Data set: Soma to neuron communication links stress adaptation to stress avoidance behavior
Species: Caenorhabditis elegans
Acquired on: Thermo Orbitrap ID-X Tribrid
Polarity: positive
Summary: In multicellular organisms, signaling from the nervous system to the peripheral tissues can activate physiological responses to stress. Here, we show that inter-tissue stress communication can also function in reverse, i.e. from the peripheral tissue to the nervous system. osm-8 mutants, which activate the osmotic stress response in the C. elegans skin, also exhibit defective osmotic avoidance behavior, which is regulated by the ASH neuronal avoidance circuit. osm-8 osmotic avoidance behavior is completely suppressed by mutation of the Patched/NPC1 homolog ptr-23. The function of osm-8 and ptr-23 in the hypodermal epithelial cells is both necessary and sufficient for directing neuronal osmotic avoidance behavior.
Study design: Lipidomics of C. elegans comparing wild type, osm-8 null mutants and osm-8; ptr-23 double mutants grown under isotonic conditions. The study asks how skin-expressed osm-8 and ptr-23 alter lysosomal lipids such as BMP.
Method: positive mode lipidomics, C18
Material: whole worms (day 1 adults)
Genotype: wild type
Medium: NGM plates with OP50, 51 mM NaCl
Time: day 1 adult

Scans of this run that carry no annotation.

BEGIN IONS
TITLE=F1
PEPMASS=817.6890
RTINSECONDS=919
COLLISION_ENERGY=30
184.0732 999
185.0767 278
186.0775 157
86.0965 55
250.2527 48
104.1068 28
398.8390 26
END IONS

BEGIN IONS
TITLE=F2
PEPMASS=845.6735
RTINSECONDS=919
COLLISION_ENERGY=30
184.0732 999
617.5524 62
788.6232 58
104.1070 25
563.1242 23
193.0816 23
END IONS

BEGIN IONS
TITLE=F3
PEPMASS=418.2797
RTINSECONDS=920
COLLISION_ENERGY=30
67.4277 999
88.1118 837
84.4139 802
100.4502 762
84.6541 724
99.0447 701
END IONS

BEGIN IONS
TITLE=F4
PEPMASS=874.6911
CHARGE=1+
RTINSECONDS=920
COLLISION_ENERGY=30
184.0733 999
684.3574 420
558.4523 406
END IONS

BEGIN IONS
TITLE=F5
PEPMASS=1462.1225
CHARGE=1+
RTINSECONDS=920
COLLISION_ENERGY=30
591.5291 999
617.5549 560
589.5576 328
184.0740 288
850.3934 205
223.8727 190
306.9218 180
END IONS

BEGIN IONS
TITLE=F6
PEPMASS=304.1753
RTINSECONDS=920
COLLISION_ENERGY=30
52.4585 999
87.5145 995
285.0755 960
115.8572 919
170.3614 905
51.4701 848
END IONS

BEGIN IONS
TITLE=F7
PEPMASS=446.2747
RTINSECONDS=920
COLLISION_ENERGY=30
402.0512 999
68.3890 989
184.8235 931
50.7516 930
50.8547 911
88.8007 885
249.0069 868
END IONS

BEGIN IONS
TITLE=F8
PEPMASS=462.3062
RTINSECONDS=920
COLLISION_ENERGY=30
61.1718 999
82.7395 896
115.0746 875
124.1126 851
END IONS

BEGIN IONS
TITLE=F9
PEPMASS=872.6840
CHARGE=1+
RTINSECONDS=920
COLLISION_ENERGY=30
184.0729 999
689.5493 128
814.6282 89
146.9815 78
813.5369 53
479.3756 44
346.9662 32
513.8068 32
380.6815 32
END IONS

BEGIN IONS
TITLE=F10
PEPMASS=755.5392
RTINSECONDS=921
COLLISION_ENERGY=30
250.2529 999
251.2565 332
575.5595 163
238.2530 150
574.5590 129
236.2376 128
164.0081 98
592.5441 77
268.2637 74
339.2910 72
340.2943 69
577.5746 67
239.2560 64
120.9663 64
365.3051 54
95.0854 52
366.3117 50
121.1013 49
563.5615 45
576.5643 41
338.2784 38
237.2410 38
97.1017 36
83.0854 34
81.0701 34
337.2727 33
614.5228 32
562.5536 30
135.1172 30
712.4956 27
224.2368 27
342.3389 27
109.1015 27
593.5728 26
99.0643 21
400.8625 21
END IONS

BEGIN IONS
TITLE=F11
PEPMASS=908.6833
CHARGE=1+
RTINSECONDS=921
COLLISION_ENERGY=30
184.0732 999
808.5756 107
850.6367 91
869.3660 91
876.6873 85
142.9267 79
279.9993 76
END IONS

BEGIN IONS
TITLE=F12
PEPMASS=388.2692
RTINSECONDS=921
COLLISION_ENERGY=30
88.1115 999
121.7830 474
179.8222 469
212.6036 427
54.4770 404
64.2118 385
82.3982 375
79.5869 372
END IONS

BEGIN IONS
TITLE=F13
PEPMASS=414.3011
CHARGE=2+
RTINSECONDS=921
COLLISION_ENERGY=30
765.5466 999
167.2094 940
114.2838 917
263.0150 880
179.8710 795
136.2431 765
END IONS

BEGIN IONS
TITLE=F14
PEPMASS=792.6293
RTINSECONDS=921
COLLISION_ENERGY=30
184.0731 999
185.0765 318
186.0775 228
86.0962 38
187.0809 25
124.9995 23
104.1068 16
87.0996 14
END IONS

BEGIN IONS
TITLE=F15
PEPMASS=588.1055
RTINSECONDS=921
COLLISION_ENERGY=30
335.4121 999
389.8896 960
80.4660 850
92.3817 846
70.9696 824
63.5690 807
END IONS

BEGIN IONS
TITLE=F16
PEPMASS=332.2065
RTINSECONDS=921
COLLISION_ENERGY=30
102.5590 999
50.2867 992
206.0587 986
END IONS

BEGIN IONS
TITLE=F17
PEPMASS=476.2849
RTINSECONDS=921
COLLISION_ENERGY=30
62.5507 999
111.0986 957
230.7853 926
386.5019 895
114.4192 868
54.3556 797
END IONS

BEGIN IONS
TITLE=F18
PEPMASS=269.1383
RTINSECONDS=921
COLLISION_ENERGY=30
55.2991 999
199.1875 979
252.4915 854
END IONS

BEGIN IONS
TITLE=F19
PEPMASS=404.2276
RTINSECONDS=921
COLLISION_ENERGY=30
88.1118 999
69.5556 871
386.3359 741
55.8184 738
62.6386 666
END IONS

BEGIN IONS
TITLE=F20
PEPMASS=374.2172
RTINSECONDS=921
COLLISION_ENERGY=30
353.2249 999
52.2047 940
110.7113 939
166.9205 926
332.8053 909
117.6717 893
END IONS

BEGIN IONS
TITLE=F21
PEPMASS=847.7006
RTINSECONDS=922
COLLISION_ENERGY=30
184.0732 999
185.0765 95
789.6235 73
184.0426 16
404.8943 14
135.8919 13
438.4844 13
714.8232 13
277.9650 11
END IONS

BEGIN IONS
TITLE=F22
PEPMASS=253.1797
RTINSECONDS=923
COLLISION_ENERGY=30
106.2613 999
196.5811 964
70.0765 939
120.3965 862
120.1719 846
84.6788 826
56.7235 821
143.5538 813
52.8842 801
68.9789 776
END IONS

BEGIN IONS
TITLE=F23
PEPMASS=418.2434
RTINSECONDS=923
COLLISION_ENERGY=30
88.1119 999
113.0594 736
63.6966 731
71.0605 653
END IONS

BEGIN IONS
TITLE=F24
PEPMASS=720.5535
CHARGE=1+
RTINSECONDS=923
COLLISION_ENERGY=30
580.5374 999
361.3585 545
144.1545 493
252.0045 489
358.8954 472
151.9619 468
END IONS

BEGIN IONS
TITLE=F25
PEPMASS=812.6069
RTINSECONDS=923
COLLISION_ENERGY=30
629.5656 999
753.5579 882
628.5630 346
146.9816 307
643.5673 259
86.0964 206
752.5535 205
184.0732 189
607.5594 60
630.5659 48
170.0560 38
754.5618 37
753.7331 30
149.1314 29
147.9861 25
148.9872 24
291.2672 23
644.5611 22
628.7657 22
599.5566 22
606.5596 22
323.8505 21
END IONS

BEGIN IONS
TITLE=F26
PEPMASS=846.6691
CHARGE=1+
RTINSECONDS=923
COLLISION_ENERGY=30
184.0732 999
788.6130 62
104.1066 16
185.0773 12
731.3719 12
141.9570 11
330.0813 11
END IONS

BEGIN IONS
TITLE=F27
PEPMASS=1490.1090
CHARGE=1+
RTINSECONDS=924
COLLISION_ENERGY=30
184.0730 999
591.5375 443
617.5574 407
618.5528 271
592.5402 250
164.9915 119
END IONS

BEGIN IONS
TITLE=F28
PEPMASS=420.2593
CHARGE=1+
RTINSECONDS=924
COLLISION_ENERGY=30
112.2612 999
69.1013 997
88.4477 982
195.3964 975
140.9067 955
136.1590 893
END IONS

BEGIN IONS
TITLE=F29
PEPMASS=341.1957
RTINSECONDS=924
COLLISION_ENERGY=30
88.0830 999
94.7875 983
109.9379 952
78.3238 913
146.7205 889
149.2707 839
115.8939 782
END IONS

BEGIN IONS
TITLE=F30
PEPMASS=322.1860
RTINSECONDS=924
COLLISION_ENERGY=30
79.6373 999
58.7793 951
134.4648 849
272.7108 841
166.4246 832
END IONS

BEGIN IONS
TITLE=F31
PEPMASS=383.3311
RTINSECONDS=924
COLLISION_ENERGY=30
383.3309 999
163.8989 215
180.1344 188
247.8277 188
END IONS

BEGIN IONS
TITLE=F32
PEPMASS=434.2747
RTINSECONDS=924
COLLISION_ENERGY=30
88.1120 999
124.8130 455
326.0804 428
82.1962 416
82.2343 400
194.0209 392
163.2765 391
END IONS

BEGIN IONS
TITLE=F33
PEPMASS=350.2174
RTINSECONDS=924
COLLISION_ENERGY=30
58.5068 999
127.4657 997
134.2216 987
123.4102 981
77.0303 952
345.3489 943
239.1142 869
END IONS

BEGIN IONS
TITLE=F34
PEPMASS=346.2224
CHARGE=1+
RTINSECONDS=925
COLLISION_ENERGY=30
88.1123 999
110.1437 714
196.0516 639
54.3772 639
141.5873 596
203.7069 561
END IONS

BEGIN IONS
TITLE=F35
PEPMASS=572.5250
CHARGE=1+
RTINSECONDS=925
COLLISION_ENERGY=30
133.0868 999
93.0182 890
88.1115 773
68.9746 741
END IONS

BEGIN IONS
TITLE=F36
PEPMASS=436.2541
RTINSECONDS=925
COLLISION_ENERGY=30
149.0232 999
71.0856 136
167.0338 109
271.7992 83
432.9901 79
199.8601 74
END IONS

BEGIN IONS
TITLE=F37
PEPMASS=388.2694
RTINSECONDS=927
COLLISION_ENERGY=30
88.1120 999
62.4930 332
66.7091 303
201.8624 300
131.8580 297
232.4438 281
END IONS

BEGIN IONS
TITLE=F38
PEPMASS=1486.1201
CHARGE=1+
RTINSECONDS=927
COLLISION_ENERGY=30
617.5508 999
337.2735 405
392.2922 108
618.5569 95
307.2997 70
184.0739 40
359.7444 33
1303.0587 32
491.3093 31
151.8808 30
END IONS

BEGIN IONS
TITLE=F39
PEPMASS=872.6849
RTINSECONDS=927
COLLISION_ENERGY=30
184.0730 999
102.1440 79
352.5499 74
814.6271 72
387.2859 66
END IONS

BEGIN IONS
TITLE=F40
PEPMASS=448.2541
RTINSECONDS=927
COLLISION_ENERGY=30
88.1117 999
397.3236 198
80.0876 195
318.3886 189
END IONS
